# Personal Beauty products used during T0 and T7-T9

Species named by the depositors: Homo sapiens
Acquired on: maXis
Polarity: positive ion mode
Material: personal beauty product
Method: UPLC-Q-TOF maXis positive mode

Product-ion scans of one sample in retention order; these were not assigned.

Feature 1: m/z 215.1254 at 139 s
Vs (>50%)	215.1252
S (15-50%)	157.0814
M (4-15%)	117.0244, 150.9638, 171.0150, 173.1456, 173.9601
W (<4%)	195.9919

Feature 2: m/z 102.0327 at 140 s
Vs (>50%)	79.0159, 84.9589, 88.0248, 97.0286
S (15-50%)	90.0275, 95.1247

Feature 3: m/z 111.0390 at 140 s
Vs (>50%)	87.0019, 87.9794, 88.0205, 97.0305, 99.0134, 109.0363
S (15-50%)	79.0141, 96.0070, 111.0383
M (4-15%)	93.0651

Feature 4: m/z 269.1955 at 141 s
Vs (>50%)	135.1021, 154.0732, 229.2140
S (15-50%)	103.0750, 136.1033, 157.0809, 158.9842, 222.9199, 230.2212, 238.9873

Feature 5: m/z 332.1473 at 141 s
Vs (>50%)	96.0791, 149.0584, 157.0823
S (15-50%)	151.0787, 191.0555, 237.0612, 249.0862, 250.9535, 305.1763, 307.1870

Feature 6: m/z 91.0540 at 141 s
Vs (>50%)	91.0554
S (15-50%)	81.0129, 88.0248

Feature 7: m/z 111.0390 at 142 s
Vs (>50%)	87.0030, 88.0242
S (15-50%)	99.0127

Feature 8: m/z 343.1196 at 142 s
Vs (>50%)	133.0875, 157.0822, 164.0804, 187.0102, 209.0208, 227.0362, 250.2422, 270.2442, 327.2023
S (15-50%)	234.9021

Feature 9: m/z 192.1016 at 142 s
Vs (>50%)	192.1000
S (15-50%)	99.0817, 115.9751, 117.0888, 139.9815, 145.0890, 154.9666, 167.9793, 168.9831, 173.0829

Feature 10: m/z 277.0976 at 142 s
Vs (>50%)	219.0526
S (15-50%)	85.0963, 107.0717, 133.0210, 191.0595, 207.0309, 218.1080, 237.0696, 241.0138, 249.0956

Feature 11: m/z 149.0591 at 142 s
Vs (>50%)	96.0327, 105.0387, 114.0428
S (15-50%)	115.0052, 122.1021, 131.1065, 132.0094, 133.0141

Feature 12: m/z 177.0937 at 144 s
Vs (>50%)	129.9549, 133.0669
S (15-50%)	90.9845, 128.9484, 130.0093, 130.0977, 140.9947, 160.0262, 166.0394, 177.0918

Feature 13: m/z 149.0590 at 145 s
Vs (>50%)	114.0446, 122.0186, 126.0503
S (15-50%)	87.0476, 105.0415, 116.1399, 125.8763, 132.0139, 134.9793, 149.0586

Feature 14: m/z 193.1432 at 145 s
Vs (>50%)	117.0901
S (15-50%)	114.0392, 118.0935, 135.1202, 193.1467
M (4-15%)	148.9553

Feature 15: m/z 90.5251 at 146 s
Vs (>50%)	79.0193, 80.3218
S (15-50%)	79.0405, 88.0223

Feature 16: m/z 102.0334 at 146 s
Vs (>50%)	88.0229, 97.0274
S (15-50%)	82.0198, 100.0338

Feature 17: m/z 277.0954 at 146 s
Vs (>50%)	219.0519, 237.0657, 277.0956
S (15-50%)	107.0668, 189.0439, 203.0603, 205.0760, 218.9218, 249.0980, 265.0954

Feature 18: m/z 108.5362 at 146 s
Vs (>50%)	77.9994, 87.0050, 99.0183, 105.0379

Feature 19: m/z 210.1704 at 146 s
Vs (>50%)	193.1427
S (15-50%)	87.0458, 117.0930, 149.0622, 193.1052, 197.1485
M (4-15%)	198.1323

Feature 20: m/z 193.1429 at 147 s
Vs (>50%)	99.0836, 117.0909, 135.0532, 135.1017, 168.9801, 177.1287
M (4-15%)	127.1688

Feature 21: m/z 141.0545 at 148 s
Vs (>50%)	141.0535
S (15-50%)	101.0544, 122.1526, 129.0250, 131.9728, 138.0266

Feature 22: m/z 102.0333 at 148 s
Vs (>50%)	79.0176, 88.0226
S (15-50%)	97.0285

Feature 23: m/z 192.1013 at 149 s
Vs (>50%)	192.1018
S (15-50%)	116.9878, 141.9689, 167.9762
M (4-15%)	109.1006, 117.0888, 131.0677, 151.9522, 154.9690, 175.0999

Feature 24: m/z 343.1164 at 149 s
Vs (>50%)	163.0770, 189.0421, 229.0822, 308.1492, 343.1125
S (15-50%)	150.0224, 191.0630, 193.0611, 197.0536, 227.0407

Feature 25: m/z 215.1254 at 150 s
Vs (>50%)	215.1246
S (15-50%)	125.0969, 149.9396, 152.0307, 156.1543, 157.0823, 171.0748, 172.9782, 175.0447
M (4-15%)	172.9521

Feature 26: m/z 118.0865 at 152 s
Vs (>50%)	118.0886
S (15-50%)	111.9682

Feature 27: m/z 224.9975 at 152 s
Vs (>50%)	141.9570, 197.0750, 210.1403
S (15-50%)	114.9582, 156.9776, 157.0826, 159.9456, 168.0382, 182.9808, 207.1767

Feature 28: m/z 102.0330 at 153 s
Vs (>50%)	79.0165, 82.0467, 88.0229, 97.0264
S (15-50%)	81.0092

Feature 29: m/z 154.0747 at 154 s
Vs (>50%)	93.0316, 105.0359, 154.0741
S (15-50%)	113.9638, 125.0478, 125.0653, 133.0139, 136.1041, 137.1009, 152.0281

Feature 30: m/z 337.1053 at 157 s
Vs (>50%)	337.1028
S (15-50%)	101.0585, 181.0529, 219.0514, 226.1490, 257.9138, 305.3326, 309.1412, 319.2899, 321.3109
